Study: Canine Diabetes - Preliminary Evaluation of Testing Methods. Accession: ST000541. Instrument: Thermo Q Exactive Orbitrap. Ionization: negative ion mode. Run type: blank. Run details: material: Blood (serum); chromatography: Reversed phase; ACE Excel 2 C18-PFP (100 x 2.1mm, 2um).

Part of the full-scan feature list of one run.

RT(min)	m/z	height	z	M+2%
0.65	725.3739	3.9e5	1	-
0.65	793.3610	3.9e5	2	-
0.65	757.8580	3.4e5	-	-
0.65	926.8202	3.4e5	1	-
0.65	316.9476	2.5e7	1	2
0.65	384.9351	1.6e7	1	3
0.65	452.9227	1.3e7	1	4
0.65	520.9099	9.7e6	1	4
0.65	588.8974	7.8e6	1	4
0.65	656.8850	4.8e6	1	4
0.65	758.8660	1.7e6	1	-
0.65	928.8347	1.7e6	1	5
0.65	894.8408	8.0e5	1	-
0.65	962.8283	6.2e5	1	-
0.65	861.3489	4.4e5	2	-
0.65	622.8911	3.3e5	-	-
0.65	112.9855	7.9e7	1	1
0.65	248.9603	3.0e7	1	2
0.65	180.9730	1.5e7	1	1
0.66	578.8688	2.5e6	-	-
0.66	646.8564	2.0e6	-	-
0.66	580.8662	1.0e6	-	-
0.66	782.8314	9.9e5	-	-
0.66	716.8421	4.5e5	-	-
0.66	821.8382	4.4e5	-	-
0.66	651.8715	3.6e5	-	-
0.66	685.8636	3.5e5	-	-
0.66	238.9316	1.1e7	1	32
0.66	306.9189	1.1e7	1	32
0.66	374.9063	6.0e6	-	-
0.66	442.8941	4.5e6	-	-
0.66	510.8813	3.1e6	-	-
0.66	500.8530	2.0e6	-	-
0.66	376.9035	2.0e6	-	-
0.66	568.8400	1.7e6	-	-
0.66	444.8912	1.6e6	-	-
0.66	502.8500	1.5e6	-	-
0.66	636.8275	1.1e6	-	-
0.66	512.8785	1.1e6	-	-
0.66	570.8371	1.0e6	-	-
0.66	146.9466	5.4e5	-	-
0.66	304.9035	4.0e5	-	-
0.66	236.9159	3.4e5	-	-
0.66	296.8900	8.5e6	1	64
0.66	170.9442	5.2e6	1	31
0.66	364.8775	4.0e6	1	60
0.66	432.8652	2.5e6	-	-
0.66	422.8365	1.7e6	-	-
0.66	424.8335	1.7e6	-	-
0.66	434.8622	1.5e6	-	-
0.66	492.8211	1.5e6	-	-
0.66	490.8242	1.4e6	-	-
0.66	550.7795	1.1e6	-	-
0.66	560.8082	1.0e6	-	-
0.66	558.8115	9.7e5	-	-
0.66	618.7672	9.5e5	-	-
0.66	548.7828	9.4e5	-	-
0.66	300.8841	8.9e5	-	-
0.66	426.8300	4.9e5	-	-
0.66	368.8710	3.6e5	-	-
0.66	102.9566	3.1e7	1	38
0.66	228.9027	7.8e6	1	65
0.66	354.8488	3.0e6	-	-
0.66	356.8459	2.8e6	-	-
0.66	482.7922	1.4e6	-	-
0.66	540.7507	1.0e6	-	-
0.66	598.7091	9.8e5	-	-
0.66	480.7953	9.5e5	-	-
0.66	608.7382	9.4e5	-	-
0.66	600.7061	8.8e5	-	-
0.66	358.8428	8.7e5	-	-
0.66	232.8966	7.4e5	-	-
0.66	542.7480	7.0e5	-	-
0.66	484.7890	6.2e5	-	-
0.66	538.7544	5.9e5	-	-
0.66	610.7353	5.4e5	-	-
0.66	668.6939	5.3e5	-	-
0.66	658.6649	5.2e5	-	-
0.66	666.6967	5.1e5	-	-
0.66	606.7416	5.0e5	-	-
0.66	596.7138	4.4e5	-	-
0.67	286.8613	9.4e6	1	97
0.67	290.8554	3.1e6	-	-
0.67	178.9777	2.5e6	-	-
0.67	472.7633	1.7e6	-	-
0.67	414.8047	1.7e6	-	-
0.67	412.8075	1.4e6	-	-
0.67	530.7218	1.3e6	-	-
0.67	588.6807	1.2e6	1	104
0.67	474.7603	1.0e6	-	-
0.67	470.7664	1.0e6	-	-
0.67	532.7187	1.0e6	-	-
0.67	416.8014	8.5e5	-	-
0.67	648.6364	7.7e5	1	49
0.67	592.6734	6.0e5	-	-
0.67	586.6856	5.4e5	-	-
0.67	528.7260	5.3e5	-	-
0.67	656.6683	5.2e5	-	-
0.67	534.7142	3.6e5	-	-
0.67	292.8523	3.6e5	-	-
0.67	476.7574	3.5e5	-	-
0.67	160.9153	4.5e6	-	-
0.67	346.8169	4.0e6	-	-
0.67	344.8198	3.2e6	-	-
0.67	162.9124	2.9e6	-	-
0.67	462.7348	2.2e6	-	-
0.67	348.8140	2.0e6	-	-
0.67	404.7756	2.0e6	-	-
0.67	464.7314	1.6e6	-	-
0.67	520.6934	1.3e6	1	102
0.67	406.7726	1.3e6	-	-
0.67	402.7786	1.3e6	-	-
0.67	460.7376	1.2e6	-	-
0.67	638.6078	7.7e5	-	-
0.67	466.7286	7.2e5	-	-
0.67	524.6865	6.7e5	-	-
0.67	164.9094	5.6e5	-	-
0.67	636.6121	5.5e5	1	-
0.67	646.6403	5.3e5	1	-
0.67	518.6991	5.1e5	-	-
0.67	152.9784	5.0e5	-	-
0.67	350.8111	4.0e5	-	-
0.67	706.5947	3.7e5	1	66
0.67	408.7698	3.6e5	-	-
0.67	643.6217	3.4e5	-	-
0.67	822.5130	3.3e5	-	-
0.67	218.8739	8.3e6	1	98
0.67	222.8680	2.7e6	-	-
0.67	580.6487	1.7e6	1	64
0.67	578.6521	1.5e6	1	-
0.67	576.6560	4.3e5	-	-
0.68	278.8294	1.7e7	1	48
0.68	276.8324	1.3e7	1	-
0.68	633.5942	3.8e5	-	-
0.68	603.6163	3.4e5	-	-
0.68	814.4808	6.4e5	1	76
0.68	605.6121	4.4e5	-	-
0.68	571.6188	4.0e5	-	-
0.68	584.6401	3.8e5	-	-
0.68	609.6279	3.6e5	1	49
0.68	756.5216	3.5e5	1	47
0.68	661.5741	3.4e5	-	-
0.68	662.5728	3.4e5	-	-
0.68	568.6232	2.1e6	1	-
0.68	510.6646	1.9e6	1	-
0.68	657.5584	5.3e5	-	-
0.68	690.5312	4.8e5	-	-
0.68	663.5715	4.5e5	-	-
0.68	634.5921	4.3e5	-	-
0.68	635.5889	3.8e5	-	-
0.68	660.5547	3.7e5	-	-
0.68	575.6350	3.5e5	-	-
0.68	692.5478	3.1e5	-	-
0.69	338.7851	3.8e6	-	-
0.69	282.8235	1.7e6	-	-
0.69	804.4527	1.4e6	1	73
0.69	514.6574	1.4e6	-	-
0.69	574.6104	9.4e5	-	-
0.69	658.5567	6.7e5	-	-
0.69	640.6040	5.8e5	-	-
0.69	812.4858	5.5e5	-	-
0.69	696.5665	5.4e5	1	93
0.69	659.5547	5.0e5	-	-
0.69	687.5356	4.7e5	-	-
0.69	684.5400	4.3e5	-	-
0.69	598.6034	3.8e5	-	-
0.69	689.5323	3.3e5	-	-
0.69	694.5711	3.1e5	-	-
0.69	572.6164	2.0e6	-	-
0.69	340.7822	1.2e6	-	-
0.69	802.4580	1.0e6	-	-
0.69	744.4948	4.5e5	-	-
0.69	920.3649	3.2e5	1	103
0.69	631.5708	3.1e5	-	-
0.69	336.7882	5.9e6	-	-
0.69	334.7912	3.7e6	-	-
0.69	392.7498	1.4e6	-	-
0.69	628.5792	1.1e6	1	92
0.69	624.5628	6.3e5	-	-
0.69	566.6267	5.9e5	-	-
0.69	599.6006	5.7e5	-	-
0.69	508.6710	5.6e5	-	-
0.69	746.4933	4.9e5	1	64
0.69	604.6150	4.8e5	-	-
0.69	632.5707	4.3e5	-	-
0.69	664.5691	4.3e5	-	-
0.69	516.6516	4.2e5	-	-
0.69	651.5467	3.9e5	-	-
0.69	656.5567	3.7e5	-	-
0.70	452.7057	3.1e6	-	-
0.70	570.6196	2.8e6	-	-
0.70	394.7467	2.6e6	-	-
0.70	512.6611	2.2e6	-	-
0.70	396.7437	2.2e6	-	-
0.70	686.5378	8.6e5	-	-
0.70	688.5341	8.6e5	-	-
0.70	808.4458	6.5e5	-	-
0.70	653.5426	6.2e5	-	-
0.70	654.5402	6.1e5	-	-
0.70	458.6967	5.4e5	-	-
